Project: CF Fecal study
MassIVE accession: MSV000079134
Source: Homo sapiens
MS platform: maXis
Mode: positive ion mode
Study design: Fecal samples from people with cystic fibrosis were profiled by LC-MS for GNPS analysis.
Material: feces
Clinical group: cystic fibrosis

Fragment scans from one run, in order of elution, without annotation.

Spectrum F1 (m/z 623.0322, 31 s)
{"peaks": [[164.9588, 182], [208.9679, 206], [212.9775, 154], [227.9232, 173], [247.9350, 173], [331.9521, 261], [349.9688, 284], [393.9715, 236], [455.9886, 186], [475.9912, 284], [477.9796, 398], [540.0066, 642], [558.0142, 198], [623.0323, 999]]}

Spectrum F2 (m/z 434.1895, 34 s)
{"peaks": [[101.1063, 120], [127.0858, 56], [130.0499, 81], [141.1012, 79], [146.0234, 66], [153.0388, 53], [159.0573, 53], [169.0967, 156], [201.0664, 58], [202.0721, 66], [240.1696, 56], [257.2044, 64], [416.1744, 51], [434.1898, 999]]}

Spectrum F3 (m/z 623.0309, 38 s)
{"peaks": [[274.9372, 234], [287.9467, 200], [289.9424, 246], [329.9622, 250], [331.9514, 471], [349.9657, 218], [371.9595, 221], [393.9716, 407], [475.9939, 379], [477.9907, 390], [540.0022, 999], [541.0131, 331], [558.0182, 308], [623.0323, 739]]}

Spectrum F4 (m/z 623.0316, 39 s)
{"peaks": [[269.9377, 231], [290.9248, 198], [291.9347, 311], [309.9546, 270], [331.9536, 218], [351.9568, 188], [393.9691, 344], [413.9746, 200], [455.9878, 186], [475.9907, 368], [477.9917, 440], [540.0080, 999], [558.0176, 496], [623.0319, 509]]}

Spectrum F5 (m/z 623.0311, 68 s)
{"peaks": [[289.9435, 367], [290.9288, 200], [331.9527, 514], [333.9489, 327], [351.9542, 230], [393.9684, 563], [413.9767, 427], [455.9906, 329], [475.9901, 241], [477.9861, 583], [478.9887, 195], [540.0059, 999], [558.0173, 472], [623.0323, 857]]}

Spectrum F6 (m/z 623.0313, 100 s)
{"peaks": [[206.9705, 236], [266.9302, 179], [289.9417, 296], [331.9539, 251], [393.9687, 333], [413.9781, 273], [415.9743, 217], [455.9886, 276], [475.9921, 417], [477.9915, 600], [540.0059, 999], [541.0087, 189], [558.0140, 216], [623.0312, 573]]}

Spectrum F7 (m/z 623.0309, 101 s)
{"peaks": [[287.9491, 193], [289.9472, 184], [290.9292, 178], [309.9499, 199], [351.9603, 243], [393.9695, 488], [415.9710, 207], [455.9853, 670], [475.9904, 678], [477.9879, 322], [540.0042, 889], [541.0099, 261], [558.0164, 539], [623.0282, 999]]}

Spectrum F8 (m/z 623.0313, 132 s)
{"peaks": [[245.9368, 234], [287.9487, 336], [289.9413, 272], [331.9575, 231], [351.9579, 496], [393.9693, 294], [413.9756, 483], [415.9736, 254], [455.9880, 652], [475.9927, 286], [477.9896, 554], [540.0057, 999], [558.0195, 558], [623.0302, 737]]}

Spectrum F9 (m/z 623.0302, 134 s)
{"peaks": [[287.9485, 332], [290.9334, 223], [331.9548, 256], [393.9759, 236], [413.9747, 383], [415.9718, 203], [455.9869, 504], [457.9738, 249], [475.9891, 672], [477.9871, 788], [496.0038, 203], [540.0042, 999], [558.0175, 327], [623.0289, 869]]}

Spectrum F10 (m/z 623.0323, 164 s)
{"peaks": [[212.9163, 195], [246.9200, 195], [289.9434, 294], [291.9363, 185], [352.9445, 192], [393.9689, 378], [413.9730, 543], [415.9746, 179], [455.9876, 291], [475.9956, 447], [477.9905, 373], [540.0056, 745], [558.0148, 366], [623.0337, 999]]}

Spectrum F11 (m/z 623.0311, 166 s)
{"peaks": [[289.9426, 330], [309.9530, 221], [329.9557, 255], [331.9536, 357], [351.9589, 259], [373.9620, 222], [393.9716, 398], [415.9781, 278], [455.9881, 244], [475.9880, 244], [477.9851, 431], [540.0093, 715], [558.0174, 372], [623.0299, 999]]}

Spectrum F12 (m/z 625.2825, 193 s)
{"peaks": [[203.1033, 170], [260.0829, 134], [290.9307, 91], [300.1570, 88], [351.9570, 122], [397.2046, 249], [413.9745, 97], [415.9676, 123], [444.2082, 94], [477.9826, 131], [540.0093, 163], [622.0283, 999], [623.0320, 269], [625.2872, 328]]}

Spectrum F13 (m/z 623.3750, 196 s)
{"peaks": [[195.1083, 133], [203.1025, 266], [289.9450, 151], [300.1538, 412], [393.9685, 300], [397.2075, 999], [398.2115, 216], [455.9862, 188], [475.9942, 303], [477.9872, 291], [540.0077, 357], [558.0143, 231], [621.2864, 172], [623.3713, 267]]}

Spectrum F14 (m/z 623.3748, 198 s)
{"peaks": [[195.1146, 335], [203.1008, 588], [300.1552, 597], [331.9519, 318], [393.9728, 750], [397.2079, 999], [398.2100, 506], [413.9778, 389], [415.9710, 638], [455.9869, 547], [477.9875, 383], [540.0056, 659], [558.0157, 342], [623.3738, 538]]}

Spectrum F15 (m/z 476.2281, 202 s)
{"peaks": [[129.1056, 61], [145.0283, 113], [152.0724, 76], [173.0938, 61], [177.0539, 481], [178.0585, 68], [202.0827, 70], [215.1396, 122], [221.0803, 999], [222.0848, 264], [229.1536, 133], [417.1526, 419], [418.1571, 62], [476.2263, 535]]}

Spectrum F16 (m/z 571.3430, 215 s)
{"peaks": [[153.1069, 56], [155.0803, 102], [157.1359, 117], [181.0968, 55], [215.1397, 128], [227.1740, 58], [229.1578, 221], [245.1194, 57], [273.1302, 56], [286.1752, 92], [343.1972, 63], [554.3228, 85], [555.3037, 79], [569.3107, 999]]}

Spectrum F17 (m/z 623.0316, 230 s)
{"peaks": [[263.1446, 195], [280.1363, 204], [329.9592, 235], [331.9530, 207], [349.9604, 184], [393.9706, 299], [411.9762, 211], [415.9699, 197], [455.9854, 212], [475.9863, 390], [477.9886, 383], [540.0052, 665], [558.0153, 452], [623.0311, 999]]}

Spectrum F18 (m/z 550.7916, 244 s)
{"peaks": [[136.0752, 133], [155.0809, 243], [199.1823, 89], [201.1280, 87], [213.0873, 196], [217.1309, 142], [229.1537, 264], [230.1126, 999], [231.1158, 102], [235.1462, 160], [240.1793, 99], [338.2323, 85], [365.2174, 122], [419.7222, 95]]}

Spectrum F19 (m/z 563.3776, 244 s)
{"peaks": [[136.0741, 132], [175.1198, 119], [217.1272, 92], [229.1560, 99], [243.0962, 57], [263.1398, 83], [317.2212, 64], [430.7074, 61], [545.3485, 99], [561.3679, 115], [563.3803, 999]]}

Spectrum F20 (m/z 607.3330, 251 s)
{"peaks": [[136.0753, 131], [155.0808, 114], [183.1508, 172], [213.1597, 229], [217.1352, 102], [230.1136, 999], [231.1169, 147], [245.1307, 133], [337.2209, 206], [365.2177, 153], [376.2215, 121], [400.2036, 102], [594.3243, 175], [605.3392, 102]]}

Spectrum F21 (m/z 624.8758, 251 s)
{"peaks": [[169.1325, 85], [198.1322, 43], [229.1544, 84], [263.1432, 33], [393.9709, 52], [413.9763, 41], [415.9751, 29], [464.2161, 30], [477.9869, 68], [540.0089, 124], [541.0100, 46], [622.0292, 999], [623.0319, 198], [624.8726, 110]]}

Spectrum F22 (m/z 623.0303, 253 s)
{"peaks": [[289.9434, 266], [291.9381, 281], [331.9549, 421], [349.9594, 246], [351.9662, 244], [352.9453, 261], [411.9826, 283], [413.9733, 335], [415.9761, 266], [475.9910, 480], [477.9901, 645], [540.0048, 881], [558.0146, 345], [623.0328, 999]]}

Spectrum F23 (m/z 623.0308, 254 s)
{"peaks": [[197.1300, 303], [213.1621, 217], [248.9187, 269], [290.9229, 221], [292.9199, 215], [331.9550, 315], [351.9574, 417], [393.9705, 333], [415.9704, 259], [457.9847, 241], [477.9908, 417], [540.0081, 654], [558.0154, 532], [623.0306, 999]]}

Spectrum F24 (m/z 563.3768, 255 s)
{"peaks": [[116.0680, 46], [158.0933, 66], [175.1192, 131], [209.1338, 34], [211.1440, 53], [262.1653, 39], [286.1706, 45], [301.1534, 31], [335.2346, 42], [510.3311, 42], [528.3358, 39], [535.2359, 34], [561.3470, 44], [563.3801, 999]]}

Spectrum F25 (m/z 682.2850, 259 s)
{"peaks": [[119.0504, 58], [136.0779, 151], [145.0274, 70], [147.0441, 161], [175.0387, 104], [177.0558, 116], [179.0701, 147], [207.0645, 334], [221.0812, 999], [222.0849, 111], [277.1552, 59], [623.2117, 116], [624.2233, 71], [682.2830, 868]]}

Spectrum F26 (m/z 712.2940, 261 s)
{"peaks": [[119.0490, 24], [147.0444, 171], [175.0389, 96], [179.0692, 104], [207.0641, 341], [208.0695, 33], [221.0782, 38], [229.1512, 28], [236.0684, 34], [251.0919, 999], [252.0948, 155], [653.2220, 54], [654.2418, 34], [712.2953, 485]]}

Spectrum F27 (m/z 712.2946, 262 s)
{"peaks": [[147.0407, 47], [175.0385, 50], [176.0418, 67], [179.0694, 96], [207.0665, 287], [219.0649, 75], [225.0722, 59], [250.0900, 78], [251.0922, 999], [252.0944, 142], [253.1010, 74], [403.1326, 45], [712.2950, 313]]}

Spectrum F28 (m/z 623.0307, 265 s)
{"peaks": [[289.9466, 318], [301.1548, 383], [333.9425, 287], [373.1745, 647], [393.9765, 403], [415.9684, 299], [464.2212, 366], [475.9919, 765], [477.9865, 492], [540.0031, 586], [558.0171, 299], [589.3032, 413], [621.3289, 373], [623.0330, 999]]}

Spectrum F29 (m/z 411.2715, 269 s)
{"peaks": [[119.0856, 31], [229.1299, 72], [230.1246, 43], [244.1196, 73], [245.1302, 62], [287.1348, 57], [288.1251, 121], [304.1443, 42], [305.1526, 175], [355.1747, 32], [373.1194, 38], [374.2885, 32], [393.2533, 60], [411.2721, 999]]}

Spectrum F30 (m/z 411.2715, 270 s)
{"peaks": [[107.0512, 52], [114.0645, 50], [229.1311, 35], [230.1298, 43], [243.1115, 33], [245.1261, 40], [286.1974, 45], [287.1386, 29], [288.1240, 102], [305.1517, 101], [333.1773, 41], [351.2486, 39], [409.1752, 34], [411.2710, 999]]}
